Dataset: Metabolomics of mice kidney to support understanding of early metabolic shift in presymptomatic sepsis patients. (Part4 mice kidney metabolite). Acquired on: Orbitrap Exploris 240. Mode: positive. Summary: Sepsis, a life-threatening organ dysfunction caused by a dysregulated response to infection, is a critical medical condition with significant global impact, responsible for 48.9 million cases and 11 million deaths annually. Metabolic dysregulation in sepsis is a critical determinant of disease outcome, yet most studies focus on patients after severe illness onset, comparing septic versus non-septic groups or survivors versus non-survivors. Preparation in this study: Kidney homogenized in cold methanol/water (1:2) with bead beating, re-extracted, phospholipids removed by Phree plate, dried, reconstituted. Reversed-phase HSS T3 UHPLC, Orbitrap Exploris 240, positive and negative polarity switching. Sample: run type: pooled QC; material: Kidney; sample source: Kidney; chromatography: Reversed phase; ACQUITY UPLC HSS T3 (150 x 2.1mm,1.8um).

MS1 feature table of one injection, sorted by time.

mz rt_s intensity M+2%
278.117 280 1.0e6 -
287.669 280 4.7e5 -
259.104 280 4.3e5 -
86.060 280 3.0e5 -
248.653 280 2.5e5 -
373.256 280 1.0e6 -
112.050 280 7.0e5 -
196.181 280 4.4e5 -
388.256 280 4.0e5 -
383.139 281 8.7e5 -
282.142 281 3.8e5 -
235.129 281 3.0e5 -
586.849 281 2.9e5 -
204.134 282 1.8e6 -
354.202 282 8.8e5 -
144.066 282 3.5e5 -
237.163 282 2.5e5 -
354.642 282 2.4e5 -
117.959 282 1.0e6 -
359.204 282 7.2e5 -
258.156 282 5.2e5 -
303.166 282 4.5e5 -
530.634 283 8.1e5 -
80.049 284 1.1e6 -
307.025 284 6.8e5 52
345.028 284 5.0e5 -
347.028 284 4.0e5 -
79.042 284 3.0e5 -
222.980 284 2.9e5 -
215.139 284 2.1e6 -
185.165 284 1.3e6 -
145.049 284 6.7e5 -
365.174 284 4.3e5 -
185.042 284 2.6e5 -
251.106 285 8.1e5 -
269.161 285 5.7e5 -
258.174 285 5.4e5 -
416.262 285 3.0e5 -
384.188 285 2.8e5 -
86.096 286 8.8e5 -
255.132 286 2.5e5 -
200.103 286 2.5e5 -
375.188 286 2.7e5 -
318.166 286 2.6e5 -
218.139 287 1.9e6 -
286.187 287 9.2e5 -
377.197 287 4.2e5 -
303.145 288 1.4e6 -
166.072 288 1.4e6 -
233.113 288 1.2e6 -
301.187 288 5.4e5 -
427.230 288 4.2e5 -
269.150 288 2.7e5 -
388.173 289 9.9e5 -
112.050 289 7.5e5 -
488.265 289 7.2e5 -
339.059 289 6.9e5 -
359.240 289 5.8e5 -
276.155 289 5.7e5 -
264.144 289 4.3e5 -
322.080 289 3.5e5 -
675.331 289 2.6e5 -
229.155 289 7.9e5 -
337.713 289 6.9e5 -
397.124 289 4.0e5 -
407.207 289 3.7e5 -
72.044 289 3.1e5 -
236.128 289 3.0e5 -
114.055 289 2.5e5 -
245.161 290 2.8e5 -
592.990 290 2.5e5 -
118.086 291 9.4e5 -
156.138 291 3.5e5 -
384.188 291 2.9e5 -
445.277 291 2.8e5 -
404.250 291 2.8e5 -
260.149 291 1.3e6 -
215.103 291 1.1e6 -
416.262 291 5.6e5 -
417.246 291 5.3e5 -
311.124 291 4.7e5 -
174.124 291 3.9e5 -
388.219 291 3.3e5 -
228.087 291 2.4e5 -
252.159 292 8.9e5 -
359.265 292 8.2e5 -
288.156 292 4.2e5 -
258.174 292 3.3e5 -
205.118 293 1.8e6 -
232.124 293 1.1e6 -
463.242 293 8.4e5 -
345.213 293 5.9e5 -
306.166 293 5.6e5 -
317.218 293 4.9e5 -
445.733 293 4.1e5 -
260.160 293 2.9e5 -
74.060 293 2.5e5 -
415.195 294 2.8e5 -
196.097 294 1.4e6 -
389.223 294 6.8e5 -
317.182 294 3.0e5 -
435.202 295 1.2e6 -
359.240 295 1.2e6 -
337.191 295 3.1e5 -
293.675 295 2.8e5 -
388.238 296 8.6e5 -
222.656 296 8.6e5 -
164.057 296 8.2e5 -
165.041 296 5.8e5 -
259.161 296 4.7e5 -
317.698 296 3.5e5 -
535.306 296 3.5e5 -
251.064 296 1.9e6 -
154.050 296 1.1e6 -
260.197 296 1.1e6 -
113.035 296 9.6e5 -
175.048 296 6.5e5 -
168.066 296 3.7e5 -
81.033 296 2.8e5 -
489.249 296 2.8e5 -
238.144 296 2.7e5 -
291.672 297 9.6e5 -
253.118 297 9.4e5 -
356.745 297 9.1e5 -
411.272 297 6.8e5 -
262.165 297 6.5e5 -
430.241 297 6.2e5 -
398.204 297 5.8e5 -
270.156 297 5.5e5 -
206.139 297 4.5e5 -
197.626 297 3.6e5 -
359.265 297 3.4e5 -
260.635 297 2.8e5 -
278.125 297 2.5e5 -
112.050 298 3.3e5 -
381.213 298 2.5e5 -
264.144 299 4.5e5 -
176.092 299 4.0e5 -
231.134 299 3.9e5 -
292.133 299 3.7e5 -
465.293 299 3.5e5 -
301.151 299 3.4e5 -
258.174 299 2.7e5 -
384.704 299 2.0e6 -
482.236 299 1.6e6 -
86.060 299 6.9e5 -
445.241 299 2.9e5 -
146.081 299 2.6e5 -
208.100 299 2.5e5 -
131.070 299 2.5e5 -
239.103 300 1.6e6 -
385.129 300 8.1e5 8
244.129 300 7.4e5 -
417.246 300 4.0e5 -
478.108 300 3.2e5 -
222.112 301 9.5e5 -
467.267 301 9.3e5 -
225.121 301 5.9e5 -
425.215 301 2.6e5 -
498.256 301 9.7e5 -
246.145 301 8.2e5 -
147.047 301 3.5e5 -
328.696 301 3.1e5 -
490.287 301 2.9e5 -
322.215 301 2.8e5 -
164.074 301 2.6e5 -
320.170 301 2.5e5 -
436.272 302 9.2e5 -
340.198 302 4.8e5 -
271.500 302 3.2e5 -
406.746 302 3.1e5 -
155.082 302 2.9e5 -
70.065 302 2.9e5 -
437.250 302 2.8e5 -
432.209 302 2.6e5 -
387.272 303 2.0e6 -
359.240 303 1.3e6 -
471.220 303 1.2e6 -
257.113 303 6.2e5 -
359.265 303 5.6e5 -
326.182 303 5.5e5 -
632.842 303 5.4e5 -
556.284 303 3.9e5 -
153.066 303 8.8e5 -
515.192 303 8.7e5 -
575.125 303 8.4e5 -
459.293 303 5.7e5 -
187.108 303 4.7e5 -
276.144 303 4.3e5 -
370.209 303 4.1e5 -
369.013 303 3.8e5 -
317.182 303 3.1e5 -
388.256 304 5.3e5 -
138.043 304 4.6e5 -
460.288 304 4.5e5 -
129.055 304 3.8e5 -
409.220 304 3.0e5 -
478.288 304 2.5e5 -
366.698 304 2.5e5 -
310.176 305 2.0e6 -
